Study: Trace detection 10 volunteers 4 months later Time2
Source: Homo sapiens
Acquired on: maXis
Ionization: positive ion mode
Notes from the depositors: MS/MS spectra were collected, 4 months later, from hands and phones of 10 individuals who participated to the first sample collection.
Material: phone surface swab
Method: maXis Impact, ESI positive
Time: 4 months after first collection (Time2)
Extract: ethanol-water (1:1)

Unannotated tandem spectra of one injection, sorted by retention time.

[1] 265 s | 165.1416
82.0665 <64>
96.0816 <50>
97.1016 <15>
111.1166 <94>
112.1338 <18>
121.1044 <23>
138.1280 <100>
154.0727 <16>
163.0790 <15>
165.1381 <50>

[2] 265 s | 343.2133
95.0835 <24>
96.0923 <20>
149.1231 <20>
159.1088 <20>
180.1377 <30>
271.2235 <30>
310.2389 <27>
327.2365 <22>
341.1978 <30>
343.2111 <100>

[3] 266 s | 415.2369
97.1014 <13>
107.0855 <9>
125.0965 <27>
153.0936 <10>
171.1034 <11>
183.0391 <5>
189.1138 <6>
227.1279 <19>
397.2267 <5>
415.2353 <100>

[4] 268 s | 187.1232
97.1055 <74>
102.9691 <54>
107.0498 <58>
129.9713 <74>
131.9778 <61>
134.0321 <100>
145.1064 <58>
145.9563 <65>
163.9595 <75>
185.0817 <65>

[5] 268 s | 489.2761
101.0635 <46>
129.0532 <89>
201.1126 <94>
227.1292 <68>
245.1443 <55>
329.1627 <74>
335.1849 <40>
401.2185 <100>
471.2641 <59>
472.2778 <47>

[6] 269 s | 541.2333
173.0845 <9>
177.0564 <19>
273.1413 <8>
369.1493 <24>
498.4953 <14>
503.3320 <8>
538.3129 <10>
539.2768 <15>
539.3218 <17>
541.2255 <100>

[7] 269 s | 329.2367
121.0991 <41>
139.1123 <46>
155.1093 <69>
157.1221 <58>
193.1305 <33>
211.1334 <35>
275.2030 <38>
293.2101 <59>
311.2182 <100>
312.2271 <33>

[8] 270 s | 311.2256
97.0618 <61>
99.0796 <58>
109.1020 <100>
115.0452 <69>
127.0787 <59>
137.1279 <61>
221.0952 <64>
267.0858 <70>
291.1956 <61>
295.1443 <86>

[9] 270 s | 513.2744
161.0695 <12>
192.1174 <12>
195.0721 <17>
265.1129 <12>
267.1269 <15>
303.1364 <13>
441.2124 <15>
473.1566 <12>
511.2496 <100>
513.2676 <81>

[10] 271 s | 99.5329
82.0118 <68>
87.4334 <83>
90.5253 <100>
94.1859 <71>
99.5319 <91>

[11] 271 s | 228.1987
107.0854 <43>
109.1019 <72>
129.0695 <43>
173.1176 <43>
175.1449 <72>
186.0071 <47>
193.1587 <72>
211.1330 <93>
211.1708 <60>
228.1987 <100>

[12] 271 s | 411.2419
99.0447 <18>
175.0713 <13>
193.1201 <14>
209.1574 <12>
348.2454 <14>
367.1808 <19>
393.1854 <14>
393.2379 <12>
393.2621 <17>
411.2380 <100>

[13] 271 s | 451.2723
115.0771 <21>
124.0789 <23>
137.0602 <22>
139.0454 <30>
183.0995 <30>
184.1389 <21>
205.0959 <24>
351.2119 <26>
449.2547 <98>
451.2664 <100>

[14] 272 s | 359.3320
160.0977 <5>
240.2325 <100>
241.2360 <27>
359.3267 <69>

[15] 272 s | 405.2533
171.1010 <22>
226.2200 <52>
284.2209 <24>
285.2275 <21>
369.2230 <41>
369.2281 <30>
387.2385 <100>
403.2063 <30>
403.2409 <29>
405.2586 <24>

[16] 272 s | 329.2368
93.0701 <36>
95.0848 <29>
109.1033 <72>
139.1129 <43>
157.1258 <93>
193.1216 <38>
211.1341 <38>
275.1989 <40>
293.2109 <70>
311.2220 <100>

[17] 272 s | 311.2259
135.0809 <60>
141.0935 <40>
153.0934 <65>
231.1225 <45>
253.1541 <44>
287.1501 <38>
288.1425 <44>
291.1909 <42>
293.2122 <63>
311.2266 <100>

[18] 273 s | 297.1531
107.0493 <100>
108.0519 <16>
133.0668 <25>
187.0888 <12>
192.1118 <11>
201.0996 <11>
205.1727 <10>
267.0703 <12>
279.2231 <16>
295.1493 <18>

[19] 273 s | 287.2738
105.1043 <9>
135.1192 <9>
151.0512 <9>
161.1325 <8>
209.0508 <8>
226.2168 <100>
227.2183 <22>
259.1229 <9>
271.1781 <13>
287.2719 <93>

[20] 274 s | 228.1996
83.0846 <19>
95.0826 <44>
97.1007 <30>
113.0917 <16>
124.1188 <17>
167.1420 <16>
194.1789 <18>
211.1668 <24>
214.0759 <20>
228.1987 <100>

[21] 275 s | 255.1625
135.0804 <14>
191.1449 <19>
195.1381 <100>
196.0907 <14>
196.1397 <28>
206.1061 <14>
231.1014 <14>
234.1164 <15>
237.0816 <17>
255.1600 <89>

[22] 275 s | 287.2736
96.0941 <39>
105.1024 <35>
141.0450 <41>
179.0674 <37>
193.0980 <38>
218.8193 <39>
226.2179 <100>
227.2168 <36>
234.1886 <51>
271.1843 <37>

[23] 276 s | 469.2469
124.0479 <5>
128.1240 <4>
191.0652 <4>
225.1153 <4>
267.1199 <4>
281.1430 <4>
425.2185 <5>
467.2286 <14>
467.2611 <14>
469.2409 <100>

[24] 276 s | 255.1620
121.1020 <27>
128.1442 <30>
195.1370 <100>
196.1382 <56>
209.0962 <34>
209.1200 <27>
215.0907 <29>
233.1270 <33>
235.1093 <30>
255.1589 <99>

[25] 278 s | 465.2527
206.0963 <14>
249.1123 <34>
250.1141 <13>
271.1678 <21>
349.1958 <13>
399.3046 <14>
402.2290 <15>
449.2435 <15>
463.2710 <52>
465.2461 <100>

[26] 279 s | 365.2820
126.0536 <9>
240.2327 <28>
262.2174 <20>
288.0211 <8>
307.2725 <32>
308.2781 <16>
321.2797 <7>
347.1877 <10>
363.1999 <9>
365.2784 <100>

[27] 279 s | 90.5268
78.9994 <46>
79.0186 <92>
88.0214 <100>
88.0897 <20>

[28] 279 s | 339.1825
132.0874 <11>
135.0776 <9>
192.0816 <11>
205.0902 <10>
237.1491 <9>
240.2313 <32>
300.1120 <9>
312.1069 <10>
337.1942 <15>
339.1807 <100>

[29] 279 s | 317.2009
93.0651 <47>
101.0586 <68>
111.0439 <37>
129.0583 <100>
153.1262 <50>
171.1371 <96>
241.0450 <40>
293.1369 <38>
299.1877 <66>
300.1926 <53>

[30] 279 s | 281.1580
117.0727 <38>
132.0874 <44>
133.0698 <44>
147.0798 <40>
183.0818 <35>
206.1090 <37>
211.0788 <83>
213.0908 <56>
239.1065 <40>
281.1614 <100>

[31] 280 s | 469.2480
99.0488 <5>
117.0908 <8>
123.0423 <5>
241.1594 <5>
243.1231 <5>
467.2193 <7>
467.2573 <16>
467.2689 <9>
467.2845 <9>
469.2424 <100>

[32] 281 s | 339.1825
173.0786 <27>
189.0570 <29>
198.1139 <30>
231.1986 <27>
273.1776 <33>
297.1994 <30>
337.1657 <44>
337.2016 <92>
337.2312 <34>
339.1823 <100>

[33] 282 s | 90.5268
79.0154 <87>
88.0228 <100>

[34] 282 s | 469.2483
101.0653 <44>
107.0867 <52>
193.0095 <54>
249.1551 <54>
269.1985 <44>
305.6921 <40>
409.2122 <49>
467.2388 <69>
467.2691 <76>
469.2448 <100>

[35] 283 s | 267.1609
85.0675 <24>
87.0485 <23>
109.0998 <35>
133.1024 <25>
184.0712 <24>
223.0997 <24>
238.0660 <30>
243.1286 <24>
251.1996 <43>
267.1589 <100>

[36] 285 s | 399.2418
97.0642 <24>
109.1000 <58>
139.0760 <24>
193.1229 <30>
211.1348 <37>
227.1301 <100>
291.1844 <41>
293.2120 <26>
383.2517 <27>
399.2415 <48>

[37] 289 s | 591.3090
125.0982 <38>
201.1171 <29>
373.1807 <25>
378.1994 <30>
379.2102 <41>
573.2938 <100>
574.3056 <41>
575.2977 <31>
589.3042 <55>
589.3315 <38>

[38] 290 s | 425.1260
97.0701 <27>
162.0612 <27>
329.1422 <29>
395.0747 <53>
408.2706 <40>
415.6911 <27>
423.1986 <27>
423.2339 <63>
423.2794 <100>
425.1250 <100>

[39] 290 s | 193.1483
82.0659 <20>
83.0739 <100>
84.0802 <22>
120.0574 <15>
129.0592 <24>
138.1284 <31>
143.0755 <11>
167.9897 <11>
171.0681 <16>
189.0760 <11>

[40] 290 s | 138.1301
93.0733 <27>
96.0841 <21>
109.0605 <14>
109.0917 <26>
110.1003 <19>
121.1010 <25>
132.0439 <15>
138.1278 <100>

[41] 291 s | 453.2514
193.1229 <35>
225.1069 <34>
227.1227 <32>
252.1515 <27>
277.2150 <33>
351.1792 <35>
417.2263 <31>
451.2317 <100>
451.2706 <86>
451.3262 <31>

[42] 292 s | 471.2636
125.0986 <36>
163.1145 <29>
171.1044 <30>
181.1268 <42>
227.1265 <95>
245.1381 <39>
453.2492 <100>
454.2569 <37>
469.2244 <41>
469.2652 <35>

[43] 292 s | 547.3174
125.0624 <41>
151.0759 <33>
213.1192 <35>
227.1285 <59>
228.1467 <29>
245.1324 <36>
387.2342 <34>
416.2432 <31>
537.5668 <32>
545.3423 <100>

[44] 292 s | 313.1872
115.0772 <58>
149.0645 <58>
184.1228 <57>
187.1571 <58>
199.1038 <58>
209.0855 <57>
211.1713 <66>
277.1783 <100>
281.1455 <68>
295.2319 <79>

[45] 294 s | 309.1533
137.0628 <71>
147.0838 <57>
161.0587 <55>
162.0689 <100>
175.0752 <56>
207.0779 <62>
235.0798 <69>
253.0894 <54>
267.0996 <71>
307.1674 <60>

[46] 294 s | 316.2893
93.0612 <21>
95.0531 <21>
250.2544 <21>
255.0958 <20>
260.2400 <21>
278.2463 <37>
280.2645 <100>
298.2762 <34>
314.1530 <30>
316.2894 <42>

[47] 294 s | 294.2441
161.0998 <8>
211.1712 <7>
248.0975 <8>
254.1127 <8>
263.0914 <9>
274.1319 <9>
277.1644 <9>
277.1964 <11>
277.2104 <9>
294.2429 <100>

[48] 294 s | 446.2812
88.0486 <12>
165.0901 <19>
172.0796 <13>
192.1276 <15>
239.0623 <12>
248.8692 <12>
372.2031 <13>
379.1483 <15>
444.3448 <12>
446.2762 <100>

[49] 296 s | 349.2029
146.1243 <46>
153.0907 <46>
164.1503 <56>
180.1369 <49>
214.1633 <52>
221.1186 <47>
229.1631 <49>
251.1095 <47>
309.1674 <75>
347.1773 <100>

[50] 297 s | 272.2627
95.0842 <3>
104.0697 <13>
146.8663 <3>
182.0815 <3>
217.1953 <3>
233.1148 <3>
233.8295 <3>
254.1369 <3>
257.0546 <3>
272.2594 <100>

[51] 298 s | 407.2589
121.0421 <36>
135.1217 <19>
205.1959 <27>
361.2070 <16>
389.2438 <62>
390.1989 <13>
390.2463 <24>
405.2286 <21>
405.2542 <23>
407.2561 <100>

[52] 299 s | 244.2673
109.1063 <74>
111.0503 <78>
143.1114 <67>
149.1448 <75>
165.0289 <84>
170.0157 <69>
175.1136 <67>
191.0956 <100>
194.0644 <79>
229.0882 <71>

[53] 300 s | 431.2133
99.0448 <8>
133.0649 <100>
151.0723 <11>
217.0840 <19>
261.1037 <10>
279.1198 <15>
297.1319 <54>
298.1402 <21>
403.1049 <12>
429.2691 <15>

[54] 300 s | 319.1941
155.1075 <42>
193.0539 <38>
203.1031 <63>
211.1309 <48>
251.0783 <39>
289.1370 <39>
299.2269 <45>
301.2201 <61>
317.2106 <60>
319.1901 <100>

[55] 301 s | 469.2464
193.1099 <13>
212.1441 <11>
226.0467 <10>
239.1311 <14>
281.1789 <13>
413.2642 <12>
451.3084 <12>
467.2661 <32>
467.3240 <14>
469.2457 <100>

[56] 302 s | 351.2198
101.0616 <55>
152.1418 <57>
179.0515 <53>
208.1226 <58>
217.1446 <53>
274.9795 <100>
317.1672 <56>
323.6743 <58>
349.1978 <60>
349.2295 <64>

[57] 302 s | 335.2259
165.1362 <40>
191.0872 <48>
269.1071 <41>
287.9638 <38>
294.1499 <46>
313.6595 <42>
319.2022 <58>
325.1635 <38>
333.2034 <100>
333.7046 <40>

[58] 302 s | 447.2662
99.0804 <30>
199.1521 <20>
213.1107 <42>
231.1265 <23>
273.1727 <25>
401.2336 <22>
429.2528 <21>
444.3995 <20>
445.2687 <31>
447.2597 <100>

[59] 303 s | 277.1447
111.1257 <12>
123.0436 <12>
123.1164 <16>
147.1172 <14>
168.0800 <12>
181.0891 <11>
214.2188 <14>
230.1011 <13>
249.0481 <12>
277.1420 <100>

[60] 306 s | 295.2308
93.0728 <75>
97.0995 <66>
99.0815 <88>
125.0933 <67>
152.1172 <62>
189.1143 <55>
207.1017 <58>
228.1010 <49>
252.2495 <65>
277.2165 <100>

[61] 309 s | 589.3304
125.0966 <30>
171.1014 <35>
213.1129 <27>
227.1266 <100>
401.2168 <86>
402.2199 <32>
415.2328 <36>
553.3003 <48>
571.3134 <61>
572.3135 <28>

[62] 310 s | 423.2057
155.0670 <23>
217.1151 <16>
221.1009 <15>
225.1468 <22>
265.1808 <28>
338.1508 <16>
361.1989 <17>
421.2639 <29>
421.2731 <45>
423.2020 <100>

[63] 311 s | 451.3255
88.1029 <5>
259.0880 <5>
260.0948 <5>
260.1334 <5>
265.1407 <5>
268.2637 <100>
269.2689 <20>
431.2626 <6>
449.2363 <8>
449.2867 <14>

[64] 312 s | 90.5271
78.9110 <27>
79.0206 <100>
88.0248 <43>

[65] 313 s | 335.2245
135.0776 <49>
222.1142 <50>
229.1241 <54>
252.0693 <56>
256.1077 <56>
273.1466 <53>
287.2010 <48>
301.2130 <51>
333.1640 <99>
333.2027 <100>

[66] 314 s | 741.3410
123.0392 <3>
351.1432 <3>
556.3090 <3>
569.2484 <17>
570.2637 <6>
595.2655 <7>
725.3901 <3>
739.4193 <4>
739.4434 <3>
741.3310 <100>

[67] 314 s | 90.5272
79.0171 <39>
81.5151 <32>
83.0895 <13>
88.0262 <100>
90.5299 <47>

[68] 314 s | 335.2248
113.1214 <23>
123.0789 <33>
125.0919 <21>
131.0897 <22>
147.1100 <21>
167.0701 <27>
243.2158 <23>
323.1624 <21>
333.2071 <29>
335.2214 <100>

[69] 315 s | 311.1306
97.0995 <12>
121.0998 <24>
142.9389 <35>
149.0960 <10>
199.0701 <10>
247.2143 <10>
277.2121 <15>
290.1394 <10>
309.2083 <21>
311.1286 <100>

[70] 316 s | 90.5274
79.0157 <100>
81.5223 <26>
88.0227 <38>
88.5255 <34>
90.5275 <44>

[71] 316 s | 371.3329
268.2644 <100>
269.2671 <14>
371.3283 <30>

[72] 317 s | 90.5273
79.0169 <80>
79.3536 <14>
81.5187 <34>
88.0219 <100>
90.5259 <41>

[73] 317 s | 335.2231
93.0709 <20>
163.1169 <20>
183.0523 <17>
194.0645 <18>
202.0662 <18>
244.1076 <22>
280.1454 <20>
305.1427 <20>
333.2054 <18>
335.2210 <100>

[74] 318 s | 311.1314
142.9390 <14>
156.0676 <8>
255.0357 <8>
265.1844 <7>
279.7592 <9>
291.1995 <12>
295.2258 <10>
309.1294 <7>
309.2027 <10>
311.1278 <100>

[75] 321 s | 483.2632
98.1003 <5>
211.0817 <6>
232.1206 <6>
235.1643 <6>
285.1440 <4>
310.2009 <4>
443.1921 <4>
464.3368 <4>
481.2816 <19>
483.2577 <100>

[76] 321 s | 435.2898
121.0409 <61>
151.0710 <9>
382.1577 <9>
417.2724 <32>
418.2778 <28>
419.2941 <10>
433.2222 <16>
433.2542 <10>
433.2950 <9>
435.2835 <100>

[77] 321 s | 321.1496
111.0397 <47>
125.0924 <71>
139.1159 <44>
157.1060 <43>
159.0804 <45>
203.1143 <43>
228.1642 <47>
302.2363 <47>
319.1917 <84>
321.1511 <100>

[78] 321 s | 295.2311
105.0661 <25>
121.1014 <30>
125.0983 <47>
161.1315 <41>
167.0668 <26>
193.1230 <28>
271.1417 <26>
277.2216 <100>
279.2308 <47>
295.2269 <66>

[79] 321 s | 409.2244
111.0754 <13>
144.1177 <8>
233.1543 <10>
249.1551 <8>
284.1468 <8>
323.2520 <11>
376.9660 <8>
385.1266 <8>
407.2422 <38>
409.2217 <100>

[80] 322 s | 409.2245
121.1031 <6>
217.9840 <6>
322.2340 <6>
343.1721 <6>
378.1645 <6>
393.2233 <6>
407.1999 <14>
407.2398 <10>
407.2743 <9>
409.2204 <100>

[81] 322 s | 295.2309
107.0867 <49>
123.1098 <46>
128.0653 <51>
149.1333 <46>
151.1149 <68>
190.0815 <48>
265.2521 <48>
277.2132 <85>
279.2405 <53>
295.2275 <100>

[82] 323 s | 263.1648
97.0661 <12>
153.0513 <11>
164.1503 <12>
171.0993 <12>
193.0868 <11>
203.1397 <11>
219.1491 <16>
242.1307 <17>
245.1505 <11>
263.1633 <100>

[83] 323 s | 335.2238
125.1000 <62>
143.1064 <100>
204.1450 <60>
219.0999 <57>
231.1376 <59>
277.2026 <57>
315.1837 <61>
317.1867 <62>
329.9413 <58>
333.2036 <98>

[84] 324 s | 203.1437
100.0096 <22>
142.9802 <11>
155.9555 <18>
160.1010 <15>
167.0932 <24>
173.1018 <16>
184.1010 <14>
187.1542 <15>
200.0792 <8>
203.1404 <100>

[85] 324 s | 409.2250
207.0671 <27>
211.0912 <33>
215.1372 <31>
263.1139 <25>
298.1402 <40>
364.7250 <31>
387.1966 <27>
402.2367 <29>
407.2399 <41>
409.2209 <100>

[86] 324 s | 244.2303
165.1565 <26>
175.0633 <30>
178.0754 <28>
203.1426 <100>
204.1509 <49>
207.1774 <29>
209.1112 <31>
211.0468 <35>
225.2005 <33>
227.1070 <34>

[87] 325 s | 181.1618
95.9713 <14>
100.9334 <16>
109.1009 <19>
111.0842 <15>
125.0342 <12>
135.1227 <15>
159.9702 <11>
163.1500 <15>
169.0957 <14>
181.1601 <100>

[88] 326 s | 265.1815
133.0637 <66>
150.1356 <79>
168.1008 <84>
178.1261 <92>
181.0733 <71>
207.0961 <70>
219.0699 <66>
235.0854 <74>
235.1248 <100>
249.2558 <96>

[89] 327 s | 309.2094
105.0719 <61>
175.1200 <58>
193.1242 <55>
245.1866 <93>
247.1582 <55>
273.1799 <59>
274.1619 <58>
282.1476 <64>
291.1942 <100>
309.2088 <84>

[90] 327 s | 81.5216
79.0181 <100>

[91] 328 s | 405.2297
105.0718 <14>
125.0230 <13>
181.0544 <21>
241.0695 <21>
289.1335 <13>
335.2188 <13>
360.2202 <12>
395.2390 <14>
403.2572 <14>
405.2276 <100>

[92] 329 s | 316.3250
91.0601 <20>
139.1488 <21>
193.7763 <20>
230.9716 <20>
235.0728 <21>
239.1579 <22>
245.0681 <20>
248.1008 <19>
255.0802 <23>
316.3206 <100>

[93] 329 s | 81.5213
79.0183 <100>

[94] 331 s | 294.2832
97.1014 <100>
99.0428 <47>
149.1316 <59>
175.1450 <49>
182.1889 <56>
204.1366 <56>
275.1379 <54>
276.0663 <52>
277.2514 <48>
291.8164 <52>

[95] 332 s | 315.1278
105.0345 <10>
149.0611 <100>
150.0645 <15>

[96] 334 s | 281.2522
111.0084 <69>
133.1051 <75>
149.1327 <67>
175.1058 <67>
181.1617 <68>
199.1686 <57>
245.2254 <72>
249.1460 <75>
251.1763 <58>
263.2313 <100>

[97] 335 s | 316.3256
97.1052 <7>
105.0348 <9>
106.0869 <12>
135.0456 <4>
149.0614 <50>
150.0667 <10>
263.2416 <5>
281.2518 <11>
299.2622 <10>
316.3237 <100>

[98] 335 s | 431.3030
207.2196 <7>
209.2616 <7>
300.1680 <8>
319.1544 <7>
360.2739 <7>
386.2624 <6>
429.1969 <17>
429.2518 <22>
429.2658 <11>
431.2993 <100>

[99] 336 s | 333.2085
95.0862 <10>
147.1165 <10>
183.1116 <11>
184.0311 <10>
191.1066 <10>
217.0744 <10>
283.0845 <10>
293.2089 <11>
315.1855 <11>
333.2042 <100>

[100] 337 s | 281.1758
135.1217 <100>
138.0687 <99>
147.0788 <70>
151.1102 <74>
207.1362 <74>
221.1472 <83>
222.1856 <68>
245.2185 <86>
253.1419 <88>
265.1682 <81>
